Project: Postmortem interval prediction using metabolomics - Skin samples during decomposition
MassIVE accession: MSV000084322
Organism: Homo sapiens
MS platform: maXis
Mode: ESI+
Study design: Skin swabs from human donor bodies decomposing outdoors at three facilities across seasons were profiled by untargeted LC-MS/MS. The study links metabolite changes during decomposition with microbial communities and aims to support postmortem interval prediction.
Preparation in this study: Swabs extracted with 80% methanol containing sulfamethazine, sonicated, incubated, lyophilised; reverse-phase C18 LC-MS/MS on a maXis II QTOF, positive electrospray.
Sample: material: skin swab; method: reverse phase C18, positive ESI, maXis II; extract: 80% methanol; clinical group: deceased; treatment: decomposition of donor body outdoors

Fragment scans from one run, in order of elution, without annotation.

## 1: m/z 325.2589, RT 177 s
(101.0865,293)
(101.0963,326)
(107.0541,364)
(121.0285,266)
(131.0379,293)
(153.0674,261)
(158.0552,293)
(160.0590,489)
(163.1053,375)
(163.1300,999)
(164.1372,776)
(165.1215,320)
(167.0630,331)
(175.0696,315)
(179.0560,282)
(186.1166,282)
(267.0347,413)
(267.1150,337)
(279.1918,309)
(285.2828,423)
(289.1617,277)
(291.1860,358)
(295.1845,271)
(303.0671,347)
(305.1325,288)
(306.0825,271)
(323.1356,353)
(323.1902,266)

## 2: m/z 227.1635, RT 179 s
(93.0636,107)
(109.1055,106)
(110.1068,42)
(121.0987,40)
(123.0827,145)
(125.0973,207)
(127.1136,528)
(133.1004,76)
(139.1130,63)
(141.0900,66)
(149.0646,64)
(151.1115,223)
(153.0711,115)
(163.0164,45)
(167.1451,81)
(169.1211,72)
(176.9818,40)
(191.1241,173)
(191.1431,396)
(191.1815,53)
(192.2251,47)
(203.0111,40)
(208.0497,56)
(209.1525,999)
(210.1615,147)
(211.0987,91)
(219.0571,49)
(227.1605,849)

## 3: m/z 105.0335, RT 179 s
(104.9859,70)
(105.0053,126)
(105.0345,999)
(105.0725,63)
(105.1153,23)

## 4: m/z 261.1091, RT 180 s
(97.0940,22)
(99.0490,21)
(107.0920,27)
(115.8535,34)
(145.1028,39)
(153.1050,24)
(160.9907,26)
(171.0999,20)
(177.0891,20)
(189.1153,47)
(207.1367,26)
(209.1101,26)
(209.1581,26)
(216.0101,18)
(218.0343,34)
(223.0252,14)
(224.1992,27)
(225.0827,31)
(225.1420,19)
(227.1008,71)
(227.1258,56)
(227.1509,28)
(228.1347,47)
(237.0790,26)
(242.1306,16)
(242.1764,25)
(245.1442,132)
(261.1068,999)

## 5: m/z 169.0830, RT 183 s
(88.9564,194)
(125.0968,133)
(138.9452,103)
(149.1382,197)
(151.0694,162)
(169.0811,999)

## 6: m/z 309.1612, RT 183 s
(91.0358,67)
(93.0664,65)
(153.0168,84)
(153.0404,206)
(154.0508,57)
(155.0734,70)
(159.0616,78)
(171.1193,61)
(187.1130,75)
(202.9595,71)
(221.0801,96)
(225.1059,63)
(232.1702,99)
(235.0881,65)
(240.0771,65)
(247.0901,69)
(262.0424,62)
(277.1863,71)
(277.8779,56)
(290.1155,64)
(291.1955,76)
(293.2032,84)
(299.1067,63)
(304.1123,62)
(307.0911,61)
(307.1488,321)
(307.1982,87)
(309.1634,999)

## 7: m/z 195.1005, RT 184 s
(113.0616,220)
(133.0758,223)
(139.0752,197)
(141.0512,271)
(149.0951,223)
(167.0848,36)
(190.9714,113)
(195.0968,999)

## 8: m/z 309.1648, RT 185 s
(99.0849,70)
(121.0610,70)
(125.0969,121)
(135.0780,104)
(137.0426,107)
(138.0439,100)
(149.1009,89)
(153.0375,222)
(154.0408,88)
(170.0654,67)
(175.1047,91)
(179.0997,88)
(185.0369,75)
(189.1156,123)
(191.0476,121)
(191.1358,70)
(225.1168,91)
(227.0722,94)
(232.1743,83)
(235.0667,70)
(245.0645,92)
(246.1517,88)
(263.0755,97)
(263.1743,86)
(273.2020,80)
(289.1268,86)
(291.1506,78)
(307.1461,999)

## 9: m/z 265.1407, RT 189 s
(88.9536,34)
(106.0239,32)
(117.0753,27)
(125.0974,25)
(128.0587,24)
(131.0879,27)
(132.0736,23)
(159.0778,32)
(161.0950,42)
(171.0736,26)
(172.1060,28)
(204.0787,26)
(205.0784,69)
(217.0447,24)
(221.0189,25)
(225.1157,28)
(226.0592,33)
(229.0876,47)
(231.1023,31)
(231.1299,32)
(243.0229,41)
(247.1455,32)
(248.0603,23)
(249.0768,61)
(249.1139,211)
(249.1914,41)
(263.1651,29)
(265.1378,999)

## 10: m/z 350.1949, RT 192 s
(101.9604,999)
(109.0929,600)
(111.0416,870)
(126.0901,541)
(185.0827,529)
(209.1587,529)
(216.1335,682)
(226.1526,600)
(227.1998,694)
(232.1186,623)
(264.1704,776)
(275.0822,517)
(277.1122,541)
(286.1781,811)
(287.1216,999)
(289.0763,553)
(293.1424,729)
(297.1642,646)
(304.1253,646)
(304.1602,505)
(305.1916,717)
(319.1045,517)
(319.6649,564)
(324.0122,529)
(333.1296,635)
(333.2959,705)
(339.0618,623)
(343.1997,835)

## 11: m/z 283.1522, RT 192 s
(87.0409,376)
(107.0525,489)
(119.0803,390)
(123.0999,453)
(125.0963,382)
(135.1127,446)
(148.0891,347)
(149.1347,595)
(151.1111,397)
(155.1114,475)
(161.0634,382)
(163.0458,453)
(167.1401,808)
(169.1205,376)
(176.1095,453)
(185.1578,390)
(187.1104,361)
(203.0518,531)
(206.1558,411)
(227.1803,347)
(234.1537,425)
(247.2412,382)
(252.1204,482)
(252.1756,949)
(255.0916,411)
(261.0358,602)
(265.2415,999)
(266.1805,347)

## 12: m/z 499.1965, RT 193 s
(107.0508,26)
(173.0991,25)
(173.1142,26)
(186.1228,24)
(219.0399,22)
(229.0524,34)
(230.0455,23)
(253.0621,27)
(258.1209,27)
(261.1099,68)
(262.1069,21)
(265.1506,32)
(268.1916,26)
(282.1453,30)
(307.0369,23)
(307.1599,21)
(313.0917,21)
(323.1855,28)
(333.2057,23)
(335.1096,23)
(337.0345,46)
(337.1046,216)
(338.1030,85)
(366.0539,21)
(389.1630,24)
(452.1863,23)
(496.2654,21)
(499.1963,999)

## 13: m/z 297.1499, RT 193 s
(131.0249,243)
(133.0653,947)
(134.0753,321)
(147.0667,221)
(149.0573,261)
(151.0394,326)
(163.0580,304)
(167.0369,304)
(179.0433,221)
(185.0887,348)
(191.1063,999)
(205.0700,269)
(209.0884,261)
(216.0253,326)
(224.1589,230)
(227.0432,239)
(237.0714,230)
(241.1091,230)
(247.0815,339)
(257.2582,326)
(261.1375,230)
(279.1040,295)
(279.1324,321)
(279.1706,308)
(279.2107,248)
(280.1283,308)
(295.0516,313)
(295.1740,608)

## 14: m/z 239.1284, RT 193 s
(81.0342,212)
(81.0683,175)
(95.0916,283)
(105.0384,179)
(109.0995,220)
(123.0475,130)
(125.1126,48)
(163.0746,999)
(163.1026,194)
(164.0504,250)
(164.0815,283)
(179.0146,190)
(193.1532,112)
(194.1838,194)
(197.0139,175)
(197.0495,171)
(198.0156,145)
(221.1544,320)
(222.1037,201)
(223.1157,127)

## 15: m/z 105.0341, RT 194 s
(105.0187,254)
(105.0351,999)

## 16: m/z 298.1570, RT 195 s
(95.0888,750)
(105.0331,999)
(107.0503,687)
(109.0722,398)
(121.1054,323)
(127.0557,283)
(133.0661,549)
(150.0389,346)
(173.1080,323)
(177.0872,271)
(181.1182,335)
(183.0524,266)
(183.1075,439)
(196.9577,370)
(199.1791,427)
(211.0720,277)
(221.1587,306)
(227.0100,277)
(233.1556,283)
(237.2239,271)
(251.0753,335)
(257.2480,497)
(273.0963,289)
(279.2108,306)
(291.1708,306)
(296.1101,295)
(296.1469,965)
(296.2789,387)

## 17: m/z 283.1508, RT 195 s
(93.0676,363)
(105.0035,260)
(105.0213,359)
(107.0436,179)
(123.1188,222)
(124.0784,367)
(139.0390,196)
(143.1037,248)
(145.0876,303)
(151.0818,209)
(155.0802,243)
(161.1314,209)
(166.0932,269)
(167.1083,278)
(196.9888,218)
(197.0193,230)
(199.1688,218)
(214.9910,162)
(223.0912,363)
(236.0610,196)
(248.1951,166)
(265.1205,179)
(265.1736,235)
(265.2524,414)
(267.0503,213)
(267.1272,299)
(281.1240,418)
(283.1488,999)

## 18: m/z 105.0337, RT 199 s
(104.8473,19)
(105.0092,109)
(105.0346,999)
(105.0719,55)

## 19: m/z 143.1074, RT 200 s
(97.0708,97)
(97.1034,443)
(97.9666,65)
(98.0825,62)
(107.0770,143)
(107.0901,84)
(125.0942,679)
(131.9773,59)
(137.0173,79)
(143.1088,999)

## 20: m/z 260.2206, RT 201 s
(105.0333,164)
(121.1003,224)
(130.1259,191)
(156.1108,181)
(157.0810,258)
(161.1095,134)
(169.1083,50)
(182.1628,184)
(182.1919,523)
(200.1962,697)
(201.2042,261)
(209.0874,211)
(215.0171,194)
(225.1475,211)
(227.1223,369)
(242.1520,124)
(242.2120,999)
(243.0960,194)
(243.1413,255)
(243.2186,168)
(249.0858,171)

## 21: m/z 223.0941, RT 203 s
(95.0859,103)
(103.0106,78)
(107.0827,34)
(131.0849,34)
(163.0114,150)
(164.1060,85)
(192.1311,74)
(207.0940,72)
(207.1748,94)
(208.9457,46)
(218.9658,77)
(223.0918,999)

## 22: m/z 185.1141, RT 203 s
(95.0814,88)
(97.0607,39)
(99.0653,76)
(106.0717,52)
(141.9538,46)
(145.1043,84)
(145.1503,20)
(162.1037,51)
(163.1172,101)
(167.0065,74)
(181.0291,49)
(181.1200,36)
(185.1138,999)

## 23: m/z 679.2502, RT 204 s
(335.1816,45)
(337.0246,65)
(337.1036,612)
(338.0728,20)
(338.1079,79)
(351.1797,33)
(365.1362,999)
(365.1984,35)
(366.1385,278)
(367.1392,30)

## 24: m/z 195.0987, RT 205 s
(96.0476,50)
(105.0279,85)
(105.9926,117)
(107.0635,129)
(108.0901,52)
(133.0869,123)
(158.0580,69)
(177.1303,89)
(181.0464,137)
(195.0993,999)

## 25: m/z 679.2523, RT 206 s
(247.0909,20)
(337.1047,479)
(338.1063,103)
(365.1349,999)
(366.0709,33)
(366.1371,212)
(367.1382,26)

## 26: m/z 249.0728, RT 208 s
(129.0529,483)
(139.0091,72)
(170.0830,73)
(171.0813,70)
(174.0869,64)
(215.1200,68)
(219.0751,59)
(221.0490,41)
(229.1177,81)
(247.1307,54)
(249.0764,999)

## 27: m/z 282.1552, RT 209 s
(93.0743,222)
(96.0925,167)
(101.0508,164)
(107.0503,999)
(113.0824,193)
(133.0579,187)
(147.0809,219)
(161.0986,187)
(166.0639,161)
(167.0698,155)
(171.1367,239)
(173.1145,187)
(187.1134,688)
(204.1131,219)
(207.0646,415)
(208.0775,170)
(215.0314,250)
(229.1516,179)
(232.0518,158)
(237.0776,164)
(239.0950,265)
(246.1247,158)
(247.2391,225)
(264.1384,167)
(265.2488,262)
(274.1184,233)
(280.1460,204)
(282.1591,544)

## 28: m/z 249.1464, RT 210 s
(109.1062,64)
(126.0958,77)
(129.0508,58)
(178.9976,22)
(179.1066,51)
(201.0724,42)
(215.0133,37)
(230.1150,40)
(230.1454,72)
(231.1047,68)
(240.0946,24)
(247.1067,34)
(249.1441,999)

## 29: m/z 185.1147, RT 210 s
(83.0473,106)
(88.9300,85)
(97.0672,61)
(97.0860,90)
(102.0539,88)
(106.0381,93)
(107.0826,112)
(111.0808,61)
(138.1412,33)
(139.1033,185)
(151.0753,47)
(151.1157,108)
(157.1035,112)
(163.0696,61)
(163.1221,62)
(167.0890,42)
(168.1458,83)
(169.0810,56)
(185.1129,999)

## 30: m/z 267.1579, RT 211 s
(97.8591,29)
(100.0653,57)
(109.1008,49)
(133.0987,67)
(136.0799,84)
(160.0253,60)
(161.1057,57)
(167.0714,79)
(179.1140,62)
(189.0841,69)
(203.0991,65)
(205.0552,73)
(207.1300,53)
(217.0137,38)
(229.1037,47)
(240.2007,36)
(245.0525,66)
(247.0842,84)
(249.1453,48)
(250.2113,33)
(251.1378,46)
(251.1848,66)
(255.0299,48)
(265.1014,120)
(265.1377,33)
(267.1553,999)
